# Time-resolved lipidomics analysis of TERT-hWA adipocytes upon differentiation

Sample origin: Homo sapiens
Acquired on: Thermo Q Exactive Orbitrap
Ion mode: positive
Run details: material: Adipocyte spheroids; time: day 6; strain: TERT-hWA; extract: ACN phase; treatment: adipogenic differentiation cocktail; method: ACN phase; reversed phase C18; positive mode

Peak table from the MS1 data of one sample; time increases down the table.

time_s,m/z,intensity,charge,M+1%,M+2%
600,348.2383,3.8e4,-,-,-
603,712.4893,1.6e5,1,38,-
603,792.5527,9.3e4,-,-,-
603,788.5158,6.3e4,-,-,-
603,276.8784,3.9e4,-,-,-
606,734.4736,6.6e4,-,-,-
606,557.4456,4.3e4,-,-,-
606,539.4077,4.0e4,-,-,-
606,268.1543,3.9e4,-,-,-
606,328.2483,3.9e4,-,-,-
606,374.2536,3.6e4,-,-,-
608,271.1896,3.2e4,-,-,-
611,998.2897,1.4e5,1,98,83
611,369.1888,4.1e4,-,-,-
611,320.2434,3.8e4,-,-,-
614,479.3938,4.6e4,-,-,-
614,325.1625,4.5e4,-,-,-
616,583.8794,8.4e4,-,-,-
616,640.8344,5.8e4,-,-,-
616,743.5411,5.0e4,-,-,-
616,295.1518,4.2e4,-,-,-
616,698.7918,3.7e4,-,-,-
616,297.1309,3.5e4,-,-,-
619,285.1311,5.1e4,-,-,-
619,896.7967,5.0e4,-,-,-
619,341.1574,5.0e4,-,-,-
619,359.2409,4.9e4,-,-,-
619,414.3130,4.7e4,-,-,-
619,313.2356,4.6e4,-,-,-
619,271.0328,4.3e4,-,-,-
619,323.1467,3.7e4,-,-,-
619,400.9033,3.5e4,-,-,-
619,408.9180,3.1e4,-,-,-
622,684.8043,4.7e4,-,-,-
622,281.1649,4.3e4,-,-,-
624,293.1731,5.4e4,-,-,-
624,316.2481,4.6e4,-,-,-
627,685.5514,1.4e5,1,51,-
627,706.5896,1.2e5,-,-,-
627,765.0659,1.1e5,2,74,-
627,553.4223,7.5e4,-,-,-
627,1183.5207,7.4e4,-,-,-
627,411.1723,5.6e4,-,-,-
627,400.2332,4.8e4,-,-,-
627,253.2161,4.5e4,-,-,-
630,764.1010,1.5e5,-,-,-
630,1151.8955,1.2e5,2,136,-
630,873.5663,9.8e4,-,-,-
630,794.5688,9.5e4,1,71,-
630,912.0688,9.0e4,-,-,-
630,877.5760,8.8e4,-,-,-
630,1037.5190,8.6e4,-,-,-
630,705.2370,6.6e4,-,-,-
630,739.2273,6.3e4,-,-,-
630,854.7323,5.9e4,-,-,-
630,377.3264,4.1e4,-,-,-
632,753.3813,1.2e5,-,-,-
632,969.5294,1.0e5,1,67,-
632,1115.5328,1.0e5,1,59,-
632,895.5476,9.9e4,-,-,-
632,753.4820,9.8e4,-,-,-
632,753.8639,9.8e4,-,-,-
632,859.5614,9.0e4,-,-,-
632,844.0808,8.9e4,-,-,-
632,299.1468,7.1e4,-,-,-
632,832.5847,6.9e4,-,-,-
632,304.2122,6.0e4,-,-,-
632,768.2060,5.9e4,-,-,-
632,406.3291,5.2e4,-,-,-
632,258.1703,5.1e4,-,-,-
632,330.1692,3.8e4,-,-,-
635,753.5024,1.5e5,-,-,-
635,901.5430,1.3e5,1,70,41
635,742.5361,1.2e5,-,-,-
635,753.8447,9.5e4,-,-,-
635,531.4410,7.0e4,-,-,-
635,734.2175,6.3e4,-,-,-
635,1105.5046,4.6e4,-,-,-
635,276.1806,4.1e4,-,-,-
638,690.5430,8.4e4,-,-,-
638,796.5865,7.1e4,-,-,-
638,349.0598,4.9e4,-,-,-
641,774.2544,1.3e5,-,-,-
641,576.4983,9.1e4,-,-,-
641,389.3463,5.2e4,-,-,-
641,391.1074,5.0e4,-,-,-
641,560.4230,4.9e4,-,-,-
643,812.5412,1.2e5,1,38,-
643,772.5270,1.0e5,1,57,-
643,700.5271,8.5e4,-,-,-
643,393.2878,5.9e4,-,-,-
643,704.5245,5.6e4,-,-,-
646,768.4900,7.8e4,-,-,-
646,384.3473,4.7e4,-,-,-
649,674.5119,1.5e5,-,-,-
649,745.4932,1.3e5,-,-,-
649,777.5669,1.3e5,-,-,-
649,797.5670,1.2e5,-,-,-
649,824.5219,1.2e5,-,-,-
649,796.5262,1.0e5,-,-,-
